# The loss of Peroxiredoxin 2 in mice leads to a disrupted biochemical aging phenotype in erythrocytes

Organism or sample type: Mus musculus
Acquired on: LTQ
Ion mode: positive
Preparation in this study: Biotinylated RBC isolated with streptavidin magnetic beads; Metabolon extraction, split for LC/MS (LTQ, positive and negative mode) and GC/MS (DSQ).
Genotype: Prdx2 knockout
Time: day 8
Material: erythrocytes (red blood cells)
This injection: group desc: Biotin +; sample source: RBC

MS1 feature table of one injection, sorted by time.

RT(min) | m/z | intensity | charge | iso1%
2.59 | 411.1 | 2.4e4 | - | -
2.59 | 229.1 | 2.2e4 | - | -
2.59 | 218.1 | 1.9e4 | - | -
2.59 | 337.0 | 1.0e4 | - | -
2.59 | 372.2 | 7.7e3 | - | -
2.60 | 190.1 | 3.1e4 | - | -
2.60 | 357.9 | 2.1e4 | - | -
2.60 | 584.8 | 1.6e4 | 1 | 55
2.60 | 285.1 | 1.5e4 | - | -
2.60 | 221.1 | 1.2e4 | - | -
2.60 | 336.3 | 1.1e4 | - | -
2.60 | 303.0 | 1.1e4 | - | -
2.60 | 286.0 | 8.6e3 | - | -
2.60 | 277.1 | 7.9e3 | - | -
2.60 | 305.0 | 7.9e3 | - | -
2.60 | 805.8 | 7.1e3 | - | -
2.61 | 411.7 | 2.2e4 | - | -
2.61 | 313.0 | 1.9e4 | - | -
2.61 | 374.2 | 1.3e4 | - | -
2.61 | 317.0 | 1.2e4 | - | -
2.62 | 431.1 | 2.6e4 | 1 | 42
2.62 | 600.8 | 2.1e4 | 1 | 28
2.62 | 406.2 | 2.0e4 | - | -
2.62 | 216.1 | 1.8e4 | - | -
2.62 | 314.1 | 1.6e4 | - | -
2.62 | 354.4 | 1.2e4 | - | -
2.62 | 381.1 | 9.9e3 | - | -
2.62 | 319.9 | 9.5e3 | - | -
2.62 | 576.7 | 9.1e3 | - | -
2.62 | 311.1 | 8.2e3 | - | -
2.62 | 451.3 | 8.0e3 | - | -
2.62 | 427.3 | 7.9e3 | - | -
2.62 | 641.6 | 7.5e3 | - | -
2.62 | 244.9 | 5.0e4 | - | -
2.62 | 453.2 | 5.0e4 | - | -
2.62 | 458.1 | 4.8e4 | 1 | 26
2.62 | 223.1 | 4.3e4 | - | -
2.62 | 244.0 | 4.3e4 | - | -
2.62 | 422.0 | 4.1e4 | 1 | 44
2.62 | 574.1 | 3.5e4 | - | -
2.62 | 609.0 | 3.5e4 | 1 | 41
2.62 | 433.1 | 2.8e4 | 1 | 28
2.62 | 302.0 | 2.7e4 | - | -
2.62 | 388.1 | 2.3e4 | 1 | 24
2.62 | 387.1 | 2.1e4 | - | -
2.62 | 616.9 | 1.8e4 | - | -
2.62 | 616.0 | 1.7e4 | - | -
2.62 | 382.9 | 1.7e4 | - | -
2.62 | 424.9 | 1.6e4 | - | -
2.62 | 318.1 | 1.4e4 | - | -
2.62 | 230.1 | 1.3e4 | - | -
2.62 | 595.2 | 1.2e4 | - | -
2.62 | 400.1 | 1.2e4 | - | -
2.62 | 628.0 | 1.2e4 | - | -
2.62 | 435.1 | 1.1e4 | - | -
2.62 | 438.3 | 1.1e4 | - | -
2.62 | 569.4 | 1.0e4 | - | -
2.62 | 612.2 | 9.8e3 | - | -
2.62 | 593.5 | 8.9e3 | - | -
2.62 | 450.4 | 8.5e3 | - | -
2.62 | 776.0 | 8.5e3 | - | -
2.63 | 384.1 | 7.0e4 | - | -
2.63 | 623.0 | 6.9e4 | 1 | 34
2.63 | 574.7 | 4.7e4 | - | -
2.63 | 591.0 | 4.7e4 | 1 | 35
2.63 | 774.6 | 3.0e4 | - | -
2.63 | 608.5 | 2.5e4 | - | -
2.63 | 300.8 | 2.2e4 | - | -
2.63 | 318.9 | 2.1e4 | - | -
2.63 | 310.8 | 1.4e4 | - | -
2.63 | 604.0 | 1.1e4 | - | -
2.63 | 594.8 | 9.9e3 | - | -
2.63 | 612.8 | 9.7e3 | - | -
2.63 | 454.7 | 9.4e3 | - | -
2.63 | 589.8 | 8.8e3 | - | -
2.63 | 387.7 | 8.7e3 | - | -
2.63 | 307.2 | 7.9e3 | - | -
2.63 | 620.8 | 7.6e3 | - | -
2.63 | 640.2 | 7.3e3 | - | -
2.63 | 206.2 | 4.9e4 | - | -
2.63 | 315.9 | 3.8e4 | - | -
2.63 | 367.0 | 2.6e4 | - | -
2.63 | 407.3 | 1.6e4 | - | -
2.63 | 438.6 | 1.4e4 | 1 | 44
2.63 | 596.6 | 1.1e4 | - | -
2.63 | 417.7 | 7.7e3 | - | -
2.64 | 442.0 | 1.2e4 | - | -
2.64 | 250.1 | 7.7e3 | - | -
2.64 | 412.8 | 7.6e3 | - | -
2.64 | 596.0 | 6.7e3 | - | -
2.65 | 140.2 | 1.8e4 | - | -
2.65 | 243.1 | 1.2e4 | - | -
2.65 | 287.0 | 1.2e4 | - | -
2.65 | 192.0 | 1.7e4 | - | -
2.65 | 191.1 | 1.6e4 | - | -
2.65 | 254.1 | 8.6e3 | - | -
2.65 | 247.0 | 7.8e3 | - | -
2.66 | 195.1 | 5.0e4 | - | -
2.66 | 165.0 | 2.7e4 | - | -
2.66 | 268.1 | 2.3e4 | - | -
